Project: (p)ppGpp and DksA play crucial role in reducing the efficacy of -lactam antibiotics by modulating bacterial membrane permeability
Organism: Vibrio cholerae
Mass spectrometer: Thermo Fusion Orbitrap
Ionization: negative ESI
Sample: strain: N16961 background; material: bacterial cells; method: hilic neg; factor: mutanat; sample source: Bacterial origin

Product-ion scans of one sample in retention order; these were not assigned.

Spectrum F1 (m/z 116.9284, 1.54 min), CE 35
mass/charge & RA \\
50.3560 & 45 \\
50.5980 & 56 \\
57.7699 & 48 \\
59.0134 & 201 \\
71.4737 & 49 \\
75.3162 & 53 \\
93.2316 & 50 \\
97.7999 & 52 \\
99.9254 & 999 \\
113.4860 & 46 \\
116.9281 & 703 \\

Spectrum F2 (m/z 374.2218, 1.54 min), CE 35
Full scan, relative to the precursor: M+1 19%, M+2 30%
mass/charge & RA \\
59.0134 & 442 \\
78.9185 & 999 \\
91.0639 & 188 \\
92.9275 & 253 \\
97.9575 & 199 \\
108.9014 & 564 \\
116.9279 & 477 \\
118.9301 & 315 \\
118.9628 & 193 \\
152.8506 & 384 \\
157.1646 & 242 \\
164.1926 & 213 \\
262.8959 & 204 \\
320.6616 & 222 \\

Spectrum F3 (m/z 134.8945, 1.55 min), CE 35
mass/charge & RA \\
59.0135 & 159 \\
70.9391 & 98 \\
96.9487 & 102 \\
99.9251 & 355 \\
100.8843 & 105 \\
111.9212 & 95 \\
134.8941 & 999 \\

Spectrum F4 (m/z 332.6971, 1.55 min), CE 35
mass/charge & RA \\
59.0133 & 77 \\
67.0149 & 74 \\
85.8899 & 93 \\
96.0008 & 88 \\
108.8800 & 78 \\
108.9016 & 999 \\
110.8986 & 524 \\
118.8596 & 73 \\
142.1698 & 64 \\
174.8477 & 76 \\
214.0232 & 84 \\
229.8174 & 78 \\
282.9518 & 70 \\

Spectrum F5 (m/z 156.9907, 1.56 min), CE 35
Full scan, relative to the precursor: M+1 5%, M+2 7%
mass/charge & RA \\
59.0135 & 999 \\

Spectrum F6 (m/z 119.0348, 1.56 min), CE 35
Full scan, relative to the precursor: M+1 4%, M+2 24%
mass/charge & RA \\
59.0135 & 999 \\

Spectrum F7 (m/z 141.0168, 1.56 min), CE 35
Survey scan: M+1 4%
mass/charge & RA \\
59.0135 & 999 \\
78.9185 & 124 \\

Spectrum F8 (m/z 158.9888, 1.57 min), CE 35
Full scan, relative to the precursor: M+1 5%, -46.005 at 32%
mass/charge & RA \\
59.0135 & 999 \\
61.0176 & 49 \\
116.9279 & 34 \\

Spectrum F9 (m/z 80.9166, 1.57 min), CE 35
mass/charge & RA \\
59.0917 & 59 \\
80.9165 & 999 \\

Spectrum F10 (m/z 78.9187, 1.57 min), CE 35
mass/charge & RA \\
52.9418 & 60 \\
69.4678 & 71 \\
78.9185 & 999 \\

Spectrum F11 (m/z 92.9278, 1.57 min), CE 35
mass/charge & RA \\
59.0133 & 999 \\
65.0141 & 840 \\
70.2938 & 452 \\
71.4702 & 365 \\
82.3622 & 485 \\

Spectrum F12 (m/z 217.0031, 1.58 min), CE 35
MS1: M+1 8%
mass/charge & RA \\
59.0135 & 999 \\
78.9183 & 167 \\
174.9919 & 283 \\
217.0024 & 119 \\

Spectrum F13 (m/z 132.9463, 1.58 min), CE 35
mass/charge & RA \\
50.9906 & 272 \\
59.0134 & 999 \\
68.9528 & 324 \\
69.0050 & 252 \\
118.9706 & 297 \\

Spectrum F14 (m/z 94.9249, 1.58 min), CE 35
mass/charge & RA \\
52.1490 & 882 \\
52.8887 & 941 \\
71.1625 & 999 \\
73.8553 & 875 \\
82.3243 & 966 \\

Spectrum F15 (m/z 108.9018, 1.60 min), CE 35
mass/charge & RA \\
69.9523 & 848 \\
70.0275 & 999 \\
77.0825 & 899 \\
85.0234 & 775 \\
108.9011 & 810 \\

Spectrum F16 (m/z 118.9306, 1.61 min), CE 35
mass/charge & RA \\
59.0135 & 999 \\

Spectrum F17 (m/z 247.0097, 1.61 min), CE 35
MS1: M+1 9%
mass/charge & RA \\
50.9052 & 359 \\
69.0341 & 871 \\
87.0446 & 999 \\
91.0668 & 384 \\
113.0238 & 826 \\
138.9233 & 385 \\
141.0186 & 409 \\
145.0178 & 362 \\
149.9883 & 480 \\
175.0757 & 864 \\
176.0838 & 728 \\
198.1545 & 410 \\
200.0609 & 357 \\

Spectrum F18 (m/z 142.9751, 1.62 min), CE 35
mass/charge & RA \\
59.0135 & 999 \\
80.9165 & 146 \\

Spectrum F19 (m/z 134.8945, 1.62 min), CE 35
mass/charge & RA \\
59.0135 & 17 \\
99.9254 & 437 \\
107.0500 & 18 \\
134.8941 & 999 \\

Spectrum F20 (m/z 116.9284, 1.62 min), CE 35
mass/charge & RA \\
59.0133 & 148 \\
64.9194 & 39 \\
99.9254 & 999 \\
109.8643 & 42 \\
116.9281 & 699 \\

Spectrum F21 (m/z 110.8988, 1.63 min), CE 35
mass/charge & RA \\
50.1302 & 809 \\
55.0421 & 854 \\
57.3796 & 999 \\
58.2685 & 726 \\
60.5085 & 959 \\
71.8824 & 981 \\
83.7134 & 895 \\
88.6334 & 902 \\

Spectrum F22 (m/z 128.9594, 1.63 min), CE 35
mass/charge & RA \\
59.2781 & 847 \\
64.6268 & 856 \\
66.1393 & 999 \\
69.8254 & 867 \\
87.5635 & 852 \\
110.9717 & 869 \\

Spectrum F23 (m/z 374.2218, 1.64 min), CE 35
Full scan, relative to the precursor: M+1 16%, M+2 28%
mass/charge & RA \\
59.0134 & 651 \\
78.9183 & 999 \\
87.0405 & 257 \\
92.9274 & 870 \\
94.9244 & 355 \\
108.9014 & 410 \\
116.9281 & 293 \\
152.8508 & 651 \\
164.0572 & 357 \\
165.9876 & 250 \\
197.2392 & 346 \\
274.3312 & 284 \\

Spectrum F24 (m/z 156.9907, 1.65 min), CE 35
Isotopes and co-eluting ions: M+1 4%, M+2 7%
mass/charge & RA \\
59.0135 & 999 \\

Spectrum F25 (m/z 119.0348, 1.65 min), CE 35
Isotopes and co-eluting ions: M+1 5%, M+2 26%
mass/charge & RA \\
59.0135 & 999 \\

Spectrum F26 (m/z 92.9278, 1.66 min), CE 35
mass/charge & RA \\
52.5781 & 315 \\
55.3121 & 294 \\
55.3236 & 276 \\
56.4682 & 292 \\
65.0140 & 579 \\
68.5190 & 295 \\
69.3344 & 271 \\
74.6968 & 329 \\
83.0685 & 309 \\
85.1605 & 310 \\
92.9275 & 999 \\

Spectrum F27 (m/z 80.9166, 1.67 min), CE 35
mass/charge & RA \\
50.6164 & 37 \\
60.2527 & 35 \\
60.4631 & 36 \\
61.1156 & 39 \\
62.2287 & 37 \\
73.7903 & 35 \\
80.9165 & 999 \\

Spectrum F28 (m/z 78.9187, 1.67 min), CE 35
mass/charge & RA \\
51.7299 & 32 \\
52.4709 & 37 \\
52.7792 & 36 \\
55.3281 & 40 \\
56.7420 & 31 \\
73.0144 & 36 \\
78.9185 & 999 \\

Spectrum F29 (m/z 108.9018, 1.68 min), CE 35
mass/charge & RA \\
50.6680 & 190 \\
52.4937 & 171 \\
56.1451 & 181 \\
68.1541 & 221 \\
76.9099 & 234 \\
80.2126 & 181 \\
85.6583 & 192 \\
101.3991 & 173 \\
108.9016 & 999 \\

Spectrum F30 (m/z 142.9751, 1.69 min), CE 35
mass/charge & RA \\
59.0135 & 999 \\
79.9560 & 34 \\
83.0750 & 39 \\
134.9923 & 35 \\

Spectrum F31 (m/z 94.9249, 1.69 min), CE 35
mass/charge & RA \\
51.1119 & 613 \\
52.4421 & 511 \\
57.2418 & 591 \\
93.0425 & 559 \\
94.9246 & 999 \\

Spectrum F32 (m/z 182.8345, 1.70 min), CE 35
mass/charge & RA \\
52.5053 & 45 \\
80.1655 & 46 \\
88.1990 & 45 \\
108.9016 & 999 \\
147.5325 & 46 \\

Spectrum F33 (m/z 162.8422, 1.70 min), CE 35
mass/charge & RA \\
52.8823 & 759 \\
61.4898 & 999 \\
62.9504 & 803 \\
95.7774 & 917 \\
148.7236 & 802 \\
150.5665 & 974 \\

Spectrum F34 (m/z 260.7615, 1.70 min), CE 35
mass/charge & RA \\
73.0024 & 75 \\
90.8626 & 76 \\
106.8525 & 65 \\
108.9015 & 443 \\
110.8986 & 999 \\
112.8956 & 252 \\
153.8368 & 76 \\
229.1505 & 63 \\

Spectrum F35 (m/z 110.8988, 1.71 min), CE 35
mass/charge & RA \\
66.9184 & 169 \\
93.8774 & 167 \\
110.8986 & 999 \\

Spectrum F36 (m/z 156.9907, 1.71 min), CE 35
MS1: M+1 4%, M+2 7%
mass/charge & RA \\
59.0135 & 999 \\

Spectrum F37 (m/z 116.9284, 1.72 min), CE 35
mass/charge & RA \\
59.0133 & 200 \\
99.9254 & 999 \\
103.9945 & 54 \\
116.9281 & 723 \\

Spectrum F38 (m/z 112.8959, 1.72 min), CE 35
mass/charge & RA \\
65.7612 & 829 \\
66.3341 & 833 \\
67.4657 & 869 \\
68.8470 & 902 \\
76.9534 & 877 \\
82.0487 & 829 \\
82.2922 & 835 \\
83.2931 & 933 \\
88.5851 & 821 \\
89.6457 & 999 \\
95.9517 & 819 \\

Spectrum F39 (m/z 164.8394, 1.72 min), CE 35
mass/charge & RA \\
56.4496 & 253 \\
83.7603 & 275 \\
120.2605 & 272 \\
127.9777 & 329 \\
128.5602 & 334 \\
133.6412 & 274 \\
142.8710 & 258 \\
160.3736 & 272 \\
164.8365 & 999 \\

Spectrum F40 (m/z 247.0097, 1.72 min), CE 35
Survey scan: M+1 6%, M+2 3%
mass/charge & RA \\
57.0342 & 332 \\
69.0340 & 509 \\
85.0288 & 339 \\
87.0445 & 782 \\
96.9620 & 302 \\
97.1109 & 295 \\
113.0237 & 494 \\
145.0110 & 250 \\
175.0756 & 999 \\
176.0836 & 632 \\
186.7988 & 273 \\

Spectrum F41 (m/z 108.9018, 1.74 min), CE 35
mass/charge & RA \\
51.6370 & 207 \\
52.2967 & 152 \\
56.5081 & 148 \\
60.6573 & 154 \\
64.7017 & 155 \\
68.3603 & 167 \\
82.7646 & 156 \\
83.1021 & 163 \\
84.5095 & 154 \\
108.9016 & 999 \\

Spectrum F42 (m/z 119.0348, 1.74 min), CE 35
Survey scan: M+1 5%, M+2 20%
mass/charge & RA \\
59.0135 & 999 \\

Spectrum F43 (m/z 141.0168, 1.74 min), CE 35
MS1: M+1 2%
mass/charge & RA \\
59.0135 & 999 \\

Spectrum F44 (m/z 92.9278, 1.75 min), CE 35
mass/charge & RA \\
59.0135 & 333 \\
62.8815 & 290 \\
65.0141 & 335 \\
68.6797 & 234 \\
71.5053 & 294 \\
75.3531 & 263 \\
76.4128 & 296 \\
92.9274 & 999 \\

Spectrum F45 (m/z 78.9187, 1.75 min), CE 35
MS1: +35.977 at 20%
mass/charge & RA \\
55.2742 & 68 \\
63.9619 & 84 \\
65.8222 & 80 \\
69.1952 & 66 \\
69.9852 & 79 \\
71.4704 & 81 \\
74.5529 & 78 \\
75.8041 & 70 \\
78.9185 & 999 \\

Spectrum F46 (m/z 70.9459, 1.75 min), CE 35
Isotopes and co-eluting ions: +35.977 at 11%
mass/charge & RA \\
52.7039 & 944 \\
52.8505 & 999 \\
63.4398 & 906 \\
64.1500 & 889 \\

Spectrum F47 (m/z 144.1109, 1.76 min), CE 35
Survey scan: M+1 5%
mass/charge & RA \\
51.0053 & 409 \\
66.0962 & 408 \\
144.1106 & 999 \\

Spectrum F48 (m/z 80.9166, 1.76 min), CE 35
mass/charge & RA \\
54.1638 & 91 \\
56.2922 & 91 \\
67.0058 & 86 \\
80.9164 & 999 \\

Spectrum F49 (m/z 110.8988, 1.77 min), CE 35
mass/charge & RA \\
50.3444 & 174 \\
50.3715 & 163 \\
66.8105 & 164 \\
70.1645 & 163 \\
95.4828 & 159 \\
102.7497 & 152 \\
110.8987 & 999 \\

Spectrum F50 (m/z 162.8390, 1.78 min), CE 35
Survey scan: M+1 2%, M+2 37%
mass/charge & RA \\
50.9367 & 155 \\
53.0271 & 136 \\
106.0766 & 129 \\
136.1822 & 149 \\
162.8382 & 999 \\

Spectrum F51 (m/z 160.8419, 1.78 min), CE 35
mass/charge & RA \\
58.4312 & 119 \\
59.0134 & 227 \\
65.6055 & 136 \\
66.5503 & 133 \\
70.0892 & 137 \\
72.3566 & 109 \\
75.5890 & 146 \\
83.7389 & 128 \\
112.2159 & 139 \\
113.5381 & 117 \\
139.4704 & 109 \\
145.5819 & 128 \\
160.8416 & 999 \\

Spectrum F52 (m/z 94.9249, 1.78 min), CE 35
mass/charge & RA \\
50.4737 & 544 \\
51.7058 & 593 \\
53.0096 & 525 \\
62.5794 & 580 \\
69.7095 & 585 \\
70.5912 & 510 \\
73.1560 & 575 \\
73.9242 & 483 \\
76.1299 & 460 \\
82.6455 & 503 \\
83.8303 & 551 \\
84.8164 & 552 \\
86.3577 & 496 \\
94.9245 & 999 \\

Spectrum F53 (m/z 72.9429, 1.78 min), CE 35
mass/charge & RA \\
52.5327 & 800 \\
55.3200 & 846 \\
58.0933 & 999 \\
60.4347 & 878 \\
62.0690 & 823 \\
69.4843 & 895 \\
70.2945 & 858 \\

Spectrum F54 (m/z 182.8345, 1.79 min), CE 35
mass/charge & RA \\
50.0209 & 89 \\
51.0154 & 89 \\
70.1010 & 95 \\
108.9015 & 999 \\

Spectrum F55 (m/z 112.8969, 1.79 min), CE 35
mass/charge & RA \\
63.1179 & 840 \\
65.5242 & 691 \\
73.6583 & 730 \\
74.0343 & 810 \\
75.8667 & 828 \\
98.1279 & 714 \\
109.6602 & 807 \\
112.8956 & 999 \\

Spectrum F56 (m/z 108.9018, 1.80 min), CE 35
mass/charge & RA \\
60.1104 & 161 \\
67.8605 & 192 \\
68.3367 & 175 \\
87.2768 & 170 \\
94.7957 & 186 \\
95.3316 & 181 \\
108.9015 & 999 \\

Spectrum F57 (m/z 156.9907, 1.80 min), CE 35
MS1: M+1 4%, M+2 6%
mass/charge & RA \\
59.0135 & 999 \\

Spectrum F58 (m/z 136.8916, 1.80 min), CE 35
mass/charge & RA \\
93.0340 & 61 \\
93.0453 & 63 \\
99.9254 & 391 \\
136.8913 & 999 \\

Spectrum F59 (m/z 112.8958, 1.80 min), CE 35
mass/charge & RA \\
63.5001 & 576 \\
63.5974 & 519 \\
64.2626 & 535 \\
68.9953 & 999 \\
69.8484 & 536 \\
78.4471 & 508 \\
82.5150 & 571 \\
83.7767 & 591 \\
103.4193 & 510 \\
112.8956 & 777 \\

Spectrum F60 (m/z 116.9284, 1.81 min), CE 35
mass/charge & RA \\
59.0134 & 205 \\
80.0667 & 94 \\
99.9254 & 999 \\
116.9281 & 624 \\

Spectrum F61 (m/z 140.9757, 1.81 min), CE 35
mass/charge & RA \\
59.0135 & 999 \\
62.1205 & 32 \\
70.9456 & 44 \\
89.8544 & 32 \\
134.4558 & 35 \\

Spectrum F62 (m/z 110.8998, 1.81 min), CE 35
mass/charge & RA \\
62.9518 & 150 \\
68.0137 & 207 \\
110.8985 & 999 \\

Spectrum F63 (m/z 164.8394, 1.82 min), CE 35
mass/charge & RA \\
53.7470 & 383 \\
71.9027 & 533 \\
75.7743 & 466 \\
89.1747 & 440 \\
164.8370 & 999 \\

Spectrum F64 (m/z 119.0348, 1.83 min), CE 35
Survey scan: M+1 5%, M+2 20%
mass/charge & RA \\
59.0135 & 999 \\

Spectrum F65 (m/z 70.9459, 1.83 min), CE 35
mass/charge & RA \\
50.3002 & 854 \\
50.8212 & 950 \\
53.5856 & 876 \\
54.2789 & 994 \\
56.9733 & 965 \\
59.7769 & 995 \\
62.6617 & 858 \\
64.4771 & 881 \\
67.7748 & 999 \\

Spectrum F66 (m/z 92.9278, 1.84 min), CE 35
mass/charge & RA \\
59.0134 & 571 \\
59.6003 & 474 \\
65.0141 & 627 \\
73.5318 & 497 \\
79.8028 & 581 \\
92.9275 & 999 \\

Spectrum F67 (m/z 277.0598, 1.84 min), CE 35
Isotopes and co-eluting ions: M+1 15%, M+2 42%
mass/charge & RA \\
53.0557 & 999 \\
71.0461 & 807 \\
85.0881 & 873 \\
102.0430 & 879 \\
118.0675 & 836 \\
209.0747 & 932 \\
209.9653 & 843 \\
210.1107 & 866 \\

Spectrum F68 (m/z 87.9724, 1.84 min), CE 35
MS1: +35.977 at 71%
mass/charge & RA \\
52.3898 & 722 \\
52.6275 & 739 \\
54.9488 & 996 \\
56.5202 & 793 \\
60.2165 & 956 \\
65.8229 & 999 \\
72.6033 & 788 \\

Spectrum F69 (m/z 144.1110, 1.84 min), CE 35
mass/charge & RA \\
51.0487 & 746 \\
52.9580 & 851 \\
56.9619 & 843 \\
79.9368 & 769 \\
103.0997 & 999 \\

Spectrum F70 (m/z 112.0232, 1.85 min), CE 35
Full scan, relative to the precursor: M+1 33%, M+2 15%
mass/charge & RA \\
51.2078 & 400 \\
78.2621 & 407 \\
93.7911 & 394 \\
112.0227 & 999 \\

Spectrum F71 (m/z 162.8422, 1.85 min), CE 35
mass/charge & RA \\
53.0582 & 110 \\
83.9924 & 98 \\
131.8821 & 117 \\
157.0419 & 108 \\
162.8383 & 999 \\

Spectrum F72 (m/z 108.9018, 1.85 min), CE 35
mass/charge & RA \\
54.4736 & 184 \\
65.0078 & 173 \\
88.8734 & 236 \\
105.5152 & 189 \\
108.9016 & 999 \\

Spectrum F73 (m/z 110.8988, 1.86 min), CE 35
mass/charge & RA \\
52.9432 & 222 \\
70.0626 & 222 \\
90.0761 & 290 \\
110.8984 & 999 \\

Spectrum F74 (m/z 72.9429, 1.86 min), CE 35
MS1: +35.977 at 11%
mass/charge & RA \\
51.1783 & 945 \\
51.2225 & 832 \\
51.4278 & 842 \\
53.4289 & 856 \\
55.7339 & 879 \\
60.5241 & 819 \\
63.1603 & 815 \\
66.3362 & 999 \\
68.4323 & 896 \\
70.7094 & 848 \\
71.2321 & 848 \\

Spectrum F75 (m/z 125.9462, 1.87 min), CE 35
mass/charge & RA \\
67.5968 & 368 \\
68.9079 & 390 \\
68.9952 & 999 \\
69.3372 & 355 \\
97.1625 & 337 \\
114.5571 & 349 \\

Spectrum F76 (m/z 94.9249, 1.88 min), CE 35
mass/charge & RA \\
57.5381 & 291 \\
66.2680 & 323 \\
68.9340 & 330 \\
72.2005 & 309 \\
72.3926 & 324 \\
78.9967 & 331 \\
94.9245 & 999 \\

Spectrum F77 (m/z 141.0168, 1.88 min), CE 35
mass/charge & RA \\
53.3357 & 38 \\
55.8520 & 41 \\
56.9292 & 42 \\
59.0135 & 999 \\
60.1992 & 49 \\
62.5134 & 46 \\
70.9455 & 122 \\
100.2157 & 44 \\
103.2039 & 40 \\
114.5185 & 44 \\
114.7954 & 45 \\
115.8163 & 41 \\
137.6464 & 44 \\

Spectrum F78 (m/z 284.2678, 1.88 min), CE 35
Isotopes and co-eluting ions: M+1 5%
mass/charge & RA \\
71.0393 & 67 \\
108.1041 & 91 \\
284.2674 & 999 \\

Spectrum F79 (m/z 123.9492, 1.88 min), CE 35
mass/charge & RA \\
60.4918 & 847 \\
62.2764 & 919 \\
65.8975 & 990 \\
70.0699 & 876 \\
70.2008 & 902 \\
73.4084 & 983 \\
76.5513 & 741 \\
77.7644 & 839 \\
80.3199 & 805 \\
85.2532 & 999 \\
101.1581 & 867 \\
108.9348 & 920 \\
120.8235 & 835 \\

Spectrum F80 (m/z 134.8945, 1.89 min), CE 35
mass/charge & RA \\
59.0135 & 49 \\
99.9254 & 366 \\
134.8942 & 999 \\

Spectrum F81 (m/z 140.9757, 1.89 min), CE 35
mass/charge & RA \\
54.9026 & 56 \\
59.0135 & 999 \\
62.9781 & 47 \\
70.9456 & 107 \\
81.0605 & 45 \\
97.0066 & 44 \\

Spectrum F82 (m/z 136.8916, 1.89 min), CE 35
mass/charge & RA \\
93.0339 & 143 \\
93.0453 & 126 \\
94.9802 & 79 \\
99.9252 & 262 \\
102.8903 & 74 \\
136.8913 & 999 \\

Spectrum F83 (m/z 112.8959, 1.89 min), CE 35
mass/charge & RA \\
62.7131 & 525 \\
67.4336 & 554 \\
68.7185 & 502 \\
68.9953 & 999 \\
69.9017 & 542 \\
94.2971 & 554 \\
95.1359 & 489 \\
112.8954 & 670 \\

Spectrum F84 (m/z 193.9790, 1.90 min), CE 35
mass/charge & RA \\
50.9268 & 60 \\
53.0814 & 56 \\
70.9457 & 999 \\
83.0178 & 62 \\
87.9721 & 289 \\
106.8738 & 64 \\
106.9716 & 55 \\
126.0507 & 56 \\

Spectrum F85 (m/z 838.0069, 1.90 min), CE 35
mass/charge & RA \\
70.9455 & 923 \\
72.9426 & 923 \\
87.9721 & 999 \\
89.9692 & 539 \\
125.9457 & 485 \\
140.9752 & 914 \\
142.9723 & 918 \\
144.9694 & 474 \\
195.9756 & 786 \\
355.9834 & 588 \\
409.9862 & 825 \\
462.9891 & 495 \\
464.9869 & 528 \\
481.9879 & 522 \\

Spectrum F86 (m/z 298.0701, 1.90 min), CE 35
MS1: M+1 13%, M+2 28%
mass/charge & RA \\
55.9415 & 999 \\
90.1038 & 892 \\
128.1027 & 933 \\
159.9037 & 927 \\
167.9371 & 942 \\
222.2004 & 949 \\

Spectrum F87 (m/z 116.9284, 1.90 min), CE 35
mass/charge & RA \\
59.0134 & 420 \\
99.9252 & 999 \\
103.0770 & 129 \\
116.9282 & 903 \\

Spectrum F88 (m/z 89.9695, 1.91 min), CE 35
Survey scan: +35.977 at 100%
mass/charge & RA \\
53.5511 & 962 \\
56.0977 & 855 \\
65.7663 & 842 \\
66.5558 & 966 \\
66.7774 & 935 \\
66.8846 & 934 \\
71.6808 & 914 \\
72.8208 & 999 \\
72.8766 & 968 \\
75.3584 & 865 \\

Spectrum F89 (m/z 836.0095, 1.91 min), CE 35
mass/charge & RA \\
70.9456 & 843 \\
72.9426 & 582 \\
87.9721 & 746 \\
123.9488 & 827 \\
125.9459 & 486 \\
140.9753 & 999 \\
142.9723 & 719 \\
193.9783 & 531 \\
195.9756 & 597 \\
301.9826 & 494 \\
407.9899 & 531 \\
409.9854 & 513 \\
444.6552 & 521 \\
460.9918 & 441 \\

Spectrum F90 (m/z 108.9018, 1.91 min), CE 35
mass/charge & RA \\
63.9031 & 243 \\
66.0323 & 286 \\
68.0970 & 221 \\
80.0770 & 189 \\
108.9013 & 999 \\

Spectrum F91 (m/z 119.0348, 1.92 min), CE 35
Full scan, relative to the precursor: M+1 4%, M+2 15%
mass/charge & RA \\
59.0135 & 999 \\
